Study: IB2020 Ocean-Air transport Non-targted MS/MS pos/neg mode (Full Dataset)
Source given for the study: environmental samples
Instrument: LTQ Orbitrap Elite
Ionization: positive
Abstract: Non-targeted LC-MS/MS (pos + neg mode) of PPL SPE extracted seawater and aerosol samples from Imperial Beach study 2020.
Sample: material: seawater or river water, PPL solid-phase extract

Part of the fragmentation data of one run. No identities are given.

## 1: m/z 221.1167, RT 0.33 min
m/z	53.0190	72.0842	93.8699	121.0639	133.1006	137.0589	147.0794	161.0590	161.0953	165.0540	168.9959	171.0884	175.0739	175.1093	175.1476	179.0695	179.1057	193.0844	193.1214	203.0697	203.1052	221.1140
Height	4	4	5	8	5	8	9	8	12	16	4	5	5	5	5	5	18	5	7	10	14	100

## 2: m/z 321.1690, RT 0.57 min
m/z	80.9472	82.9438	90.9760	138.9051	202.8839	204.9560	260.8428	262.8405	302.8839
Height	100	3	14	5	3	2	3	3	3

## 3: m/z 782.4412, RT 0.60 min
m/z	60.9040	80.9471	82.9444	86.0761	138.9063	196.8636	198.8607	200.8584	216.9752	254.8216	256.8189	258.8157	282.8359	304.8255	312.7784	314.7774	316.7727	341.2485	370.7385	372.7353	374.7316	430.6960	432.6908	500.2915	528.7402	577.6147	676.1541	690.8254
Height	4	24	7	4	4	26	31	7	6	70	100	41	4	5	16	35	21	3	7	35	22	13	17	3	6	4	4	4

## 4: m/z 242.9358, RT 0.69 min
m/z	103.0233	121.0336	131.0008	133.0337	149.0111	151.0441	156.0495	167.0214	175.0800	186.9089	204.9194	204.9679	228.9675	242.9347
Height	6	3	1	55	11	27	4	4	1	2	3	2	1	100

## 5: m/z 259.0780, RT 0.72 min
m/z	125.0951	131.0000	149.0112	164.9833	166.9770	167.0214	182.8307	184.9877	185.0944	199.1095	202.9246	202.9980	208.0018	211.1406	217.1198	223.0475	231.1023	231.1352	241.0858	241.1207	244.1028	247.9272	259.0770
Height	1	1	9	2	3	4	1	13	1	1	1	1	1	1	1	11	1	1	1	1	1	1	100

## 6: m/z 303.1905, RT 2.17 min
m/z	70.0646	86.0957	103.0383	116.0697	139.0508	172.0958	183.1482	188.1269	190.1064	206.1377	211.1425	216.1217	257.0899	261.1174	275.1026	285.0852	285.1204	285.1500	285.1793	303.1931
Height	84	15	4	2	4	4	36	6	100	31	12	9	2	2	2	4	4	3	26	72

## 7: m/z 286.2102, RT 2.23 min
m/z	51.9948	78.0968	103.0262	106.0111	109.9067	127.0857	133.0850	139.0504	194.0804	206.1531	212.0911	212.1272	241.1532	242.0439	253.9720	261.1160	268.0283	268.0786	268.1164	268.1538
Height	30	30	31	26	31	64	32	100	60	29	30	36	73	73	31	58	70	37	77	81

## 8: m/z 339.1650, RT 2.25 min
m/z	226.0809	229.0842	247.1415	249.1682	265.0809	265.1154	267.1802	275.1006	276.0848	277.1143	277.1647	279.0958	279.1327	289.1140	293.1121	293.1476	295.1257	295.1748	303.0960	303.1312	304.1146	307.0884	307.1254	311.1678	321.1056	321.1436	322.0883	322.1247
Height	100	4	4	4	6	6	20	7	4	4	38	10	4	4	14	6	6	12	5	9	5	7	14	4	33	58	6	7

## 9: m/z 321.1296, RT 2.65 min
m/z	124.0747	161.0633	164.0690	193.0630	201.0891	207.0532	229.0843	233.0680	234.1110	251.0790	259.0826	259.1436	261.1189	263.1343	271.1059	275.0999	275.1387	276.0837	277.0943	277.1526	285.1183	289.0801	289.1158	293.1099	303.0943	303.1332	304.1119	305.1498
Height	6	9	6	8	6	18	7	45	6	21	9	13	12	6	7	15	15	7	83	11	6	8	27	10	39	100	12	6

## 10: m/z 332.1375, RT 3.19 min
m/z	89.9066	177.0658	190.0867	241.1218	242.1162	244.0968	268.0585	268.0962	269.1476	272.0911	272.1340	286.1068	286.1425	286.1780	287.0779	287.1044	290.0998	300.0850	304.1145	314.0653	314.1035	314.1412	314.1752	315.0960	315.1308
Height	19	39	21	20	33	34	75	35	29	38	20	81	58	32	48	21	19	33	96	55	100	85	35	46	44

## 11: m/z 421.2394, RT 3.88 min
m/z	421.1961	421.2363
Height	100	26

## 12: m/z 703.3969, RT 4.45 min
m/z	99.0543	113.8737	133.0847	226.2706	254.8306	325.8686	342.8427	602.5689	603.2533	640.6947	659.2427	668.8716	703.3985
Height	4	4	5	5	5	5	5	5	5	5	5	5	100

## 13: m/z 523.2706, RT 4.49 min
m/z	419.2229	523.2767
Height	2	100

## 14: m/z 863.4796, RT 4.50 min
m/z	863.4763	863.6158	863.6840
Height	100	4	4

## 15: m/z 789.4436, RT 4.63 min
m/z	789.4403	789.5629	789.6213
Height	100	3	3

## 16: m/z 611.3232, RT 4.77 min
m/z	611.3210
Height	100

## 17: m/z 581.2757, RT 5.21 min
m/z	89.0589	107.0250	133.0852	151.0510	195.0766	581.2689
Height	1	2	2	1	1	100

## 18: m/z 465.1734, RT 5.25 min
m/z	103.0378	135.0795	175.0741	177.0887	193.0842	215.1257	227.1042	257.1150	285.1088	313.1391	317.1334	327.1189	331.1161	341.1346	345.1316	345.1664	359.1447	373.1252	383.1739	387.1399	403.1681	405.1553	419.1679	421.1789	433.1464	447.1581	447.2003	465.1671
Height	4	3	4	3	3	4	4	4	3	4	3	5	3	3	3	4	3	3	4	4	5	4	4	4	9	9	3	100

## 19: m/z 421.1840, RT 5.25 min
m/z	163.0740	283.1317	287.1259	297.1432	301.1416	311.1260	311.1626	315.1226	325.1409	329.1374	329.1732	343.1182	343.1464	347.1499	357.1308	357.1733	359.1441	361.1281	361.1617	375.1398	375.1758	377.1539	385.1577	389.1172	389.1673	403.1288	403.1731	421.1883
Height	5	6	6	5	6	5	5	6	5	7	6	7	7	5	7	8	6	8	8	6	6	7	6	9	6	9	12	100

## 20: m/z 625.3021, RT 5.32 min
m/z	89.0586	107.0253	133.0851	151.0508	625.2930
Height	1	1	2	1	100

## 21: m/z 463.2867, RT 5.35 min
m/z	403.1756	419.1633	431.1292	431.1721	445.1419	445.1836	463.2892
Height	1	1	1	1	1	1	100

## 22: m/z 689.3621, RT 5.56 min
m/z	89.0587	133.0844	176.1058	177.1120	206.1157	216.0995	234.1109	293.1480	601.3440	602.3472	689.3601
Height	2	1	43	4	5	2	4	1	34	12	100

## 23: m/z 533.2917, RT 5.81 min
m/z	103.0383	105.0695	107.0483	107.0848	117.0538	119.0259	119.0845	121.0640	121.1009	125.0580	127.0749	135.0798	139.0747	153.0545	165.0900	167.0685	191.1057	197.1295	227.1047	229.0846	273.1069	327.1937	367.1516	427.2107	471.1940	489.2022	515.1982	533.2938
Height	2	2	1	1	2	1	2	1	2	1	2	2	2	1	1	1	1	1	1	2	2	2	1	1	2	1	3	100

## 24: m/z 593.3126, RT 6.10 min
m/z	57.9648	64.0428	74.0833	86.0958	89.0592	103.0387	104.1050	107.0415	133.0855	172.8288	175.0740	187.1136	200.1162	334.1899	348.3721	484.7852	549.1992	561.2025	575.2692	582.6569	582.8488	593.3113
Height	1	1	1	2	2	1	1	1	2	1	1	1	1	1	1	1	1	2	2	1	1	100

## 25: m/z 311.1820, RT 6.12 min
m/z	117.0535	148.0747	187.1103	191.1053	205.1211	209.1153	211.1097	215.1046	219.1008	223.1107	233.1150	237.1073	237.1315	251.1045	251.1259	251.1470	252.1365	261.1111	265.1226	265.1612	269.1151	279.1215	283.0964	283.1313	283.1687	293.1135	293.1527	311.1815
Height	1	2	1	1	1	1	1	1	1	1	1	2	1	1	1	1	1	1	1	1	1	1	1	1	1	1	1	100

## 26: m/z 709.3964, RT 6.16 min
m/z	58.9061	89.0591	89.8919	91.0285	102.0469	106.0840	109.0646	132.9906	133.0849	139.0742	156.1008	161.0969	173.1802	175.1102	189.0909	205.0854	235.0952	247.0632	275.2431	305.1515	498.9823	529.6632	544.7374	646.5333	659.2298	661.7266	709.4003
Height	4	12	4	7	5	6	5	5	9	5	9	5	5	5	6	6	8	5	5	6	5	5	9	5	6	5	100

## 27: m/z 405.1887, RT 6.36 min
m/z	241.1203	243.1004	267.1373	281.1156	285.1471	295.1317	299.1274	299.1601	303.1554	309.1469	313.1048	313.1417	317.1349	327.1210	327.1568	331.1176	331.1523	341.1723	345.1324	345.1651	355.1146	359.1826	361.1595	373.1228	373.1613	387.1380	387.1777	405.1911
Height	4	5	5	5	6	4	5	5	5	4	4	9	4	5	8	4	7	7	7	9	5	9	6	7	5	5	12	100

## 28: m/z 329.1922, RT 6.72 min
m/z	167.1425	173.0773	195.1368	201.0893	205.1201	212.1989	213.0887	223.1309	227.1054	227.1415	241.1200	241.1411	251.1430	255.0990	255.1374	269.0776	269.1147	269.1514	273.1105	283.1309	283.1685	297.1107	297.1452	301.1420	301.1777	311.1260	311.1612	329.1942
Height	3	19	2	2	2	2	2	3	3	2	2	3	2	2	4	2	6	7	2	3	5	2	2	2	2	2	7	100

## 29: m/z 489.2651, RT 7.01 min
m/z	103.0387	109.0641	117.0536	121.1000	125.0951	145.1004	149.0950	153.0541	159.0797	161.0955	175.0743	189.1262	191.1060	209.1153	213.1264	243.1007	309.1472	309.2584	323.1256	351.1544	387.0540	443.2445	445.1756	447.0740	457.1819	471.1920	479.9938	489.2607
Height	1	1	1	1	1	1	1	1	1	1	1	1	1	1	1	1	1	1	1	1	1	1	1	1	1	2	1	100

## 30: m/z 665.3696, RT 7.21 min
m/z	665.3677
Height	100

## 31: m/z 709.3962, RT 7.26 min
m/z	709.3926
Height	100

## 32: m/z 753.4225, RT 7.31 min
m/z	753.4196
Height	100

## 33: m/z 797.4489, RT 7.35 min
m/z	797.4451
Height	100

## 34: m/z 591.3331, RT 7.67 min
m/z	591.3312
Height	100

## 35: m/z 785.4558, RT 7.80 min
m/z	98.0957	121.9625	133.0851	173.1315	314.6624	332.2840	428.9066	477.5099	516.7656	591.0281	604.1230	671.3948	689.4112	690.4124	707.4215	708.4230	725.4318	726.4359	749.4122	767.4395	768.4315	771.3950	785.4545
Height	3	2	3	2	2	2	2	2	2	2	2	5	10	6	31	13	76	34	2	12	5	2	100

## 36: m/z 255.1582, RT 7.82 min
m/z	57.0702	125.0224	143.0330	167.1418	181.0848	199.0953	209.1522	237.1463	255.1550
Height	3	4	9	3	43	100	3	6	53

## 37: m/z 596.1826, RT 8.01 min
m/z	62.0594	95.0850	97.1007	107.0850	109.1008	113.0953	121.1008	123.1164	135.1163	137.1324	147.1161	155.0089	173.0201	198.0520	216.0616	217.1937	225.2203	235.2041	253.2135	271.2255	278.2458	296.2565	309.2402	327.2506	389.2068	432.2480	450.2584	455.1613
Height	10	3	2	2	2	4	3	3	3	3	3	10	4	2	5	14	2	23	2	8	11	6	100	28	3	3	2	5

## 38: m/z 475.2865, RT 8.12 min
m/z	474.2723	475.2841
Height	10	100

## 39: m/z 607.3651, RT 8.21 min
m/z	606.3506	607.3622
Height	29	100

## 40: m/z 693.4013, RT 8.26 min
m/z	693.3983
Height	100

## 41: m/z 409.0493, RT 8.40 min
m/z	109.1004	121.1001	133.0998	139.0746	143.0838	145.0632	149.0949	151.1099	159.0784	163.1102	175.1472	195.1160	199.1461	215.1046	217.1214	229.1206	257.1141	269.1535	269.1852	299.1606	303.1576	331.1619	333.1634	363.2274	373.2445	378.1673	391.2218	391.2612
Height	100	96	62	86	69	53	69	52	53	76	73	59	50	76	80	74	96	59	82	76	51	95	86	63	53	61	93	60

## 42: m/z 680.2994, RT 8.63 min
m/z	50.0771	61.9288	76.0336	95.8824	130.0482	205.9325	270.1974	285.9491	291.7143	294.3193	310.0010	381.1039	413.4147	588.5117	618.1499	640.3361
Height	80	69	70	69	84	77	74	86	93	78	85	85	70	100	88	84

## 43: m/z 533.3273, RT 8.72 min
m/z	95.0848	111.0801	121.0635	129.0537	133.1003	151.0743	161.0941	175.1113	501.2025	527.9941	533.3268
Height	1	1	1	1	1	1	1	1	1	1	100

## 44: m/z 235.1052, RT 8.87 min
m/z	111.0529	151.0382	152.0414	235.1049
Height	21	53	3	100

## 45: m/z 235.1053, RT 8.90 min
m/z	111.0528	151.0381	152.0413	235.1047
Height	17	46	1	100

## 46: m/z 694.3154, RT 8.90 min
m/z	123.0797	156.1002	170.1165	184.0718	195.1370	208.1700	210.1470	211.1559	229.1668	236.1626	278.2107	294.2045	296.2195	306.2041	324.2147	336.2522	365.2650	452.1248	478.3501	530.3798	548.3906	566.4006	606.2583	676.2999	694.3101
Height	2	3	25	6	2	2	7	3	2	3	3	2	11	6	30	4	4	5	8	8	100	85	3	11	44

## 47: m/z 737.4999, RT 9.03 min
m/z	184.0734	737.4992
Height	1	100

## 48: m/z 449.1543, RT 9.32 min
m/z	257.0616	383.0947	385.1090	403.1213	408.1259	421.1319	426.1373	444.1481	449.1526
Height	3	4	3	32	12	39	100	31	13

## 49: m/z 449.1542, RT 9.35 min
m/z	383.0958	385.1101	403.1214	408.1259	421.1320	426.1373	444.1480	449.1554
Height	4	2	32	12	38	100	29	12

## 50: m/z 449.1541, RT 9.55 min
m/z	81.0688	95.0846	107.0848	109.0999	121.0999	136.9991	137.0951	143.0696	155.0088	163.0748	175.0132	336.9798	365.0817	367.1010	375.0860	381.0758	383.0955	385.1102	393.0435	403.1208	406.1095	408.1259	421.1314	426.1367	431.2505	444.1477	445.1649	449.1511
Height	2	2	2	3	2	3	3	2	4	2	2	7	4	5	4	3	23	9	9	95	3	9	100	73	3	19	3	8

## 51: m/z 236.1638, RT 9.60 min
m/z	66.0868	111.0526	118.9799	130.9718	140.0610	142.0728	152.0415	163.0984	166.0841	168.0559	173.9601	180.1090	191.1653	192.0559	200.0611	211.0540	215.0468	216.0559	219.1621	220.0504	221.0945	224.0610	230.0724
Height	7	13	6	7	14	6	55	10	12	41	6	24	12	81	27	10	14	60	11	51	16	100	7
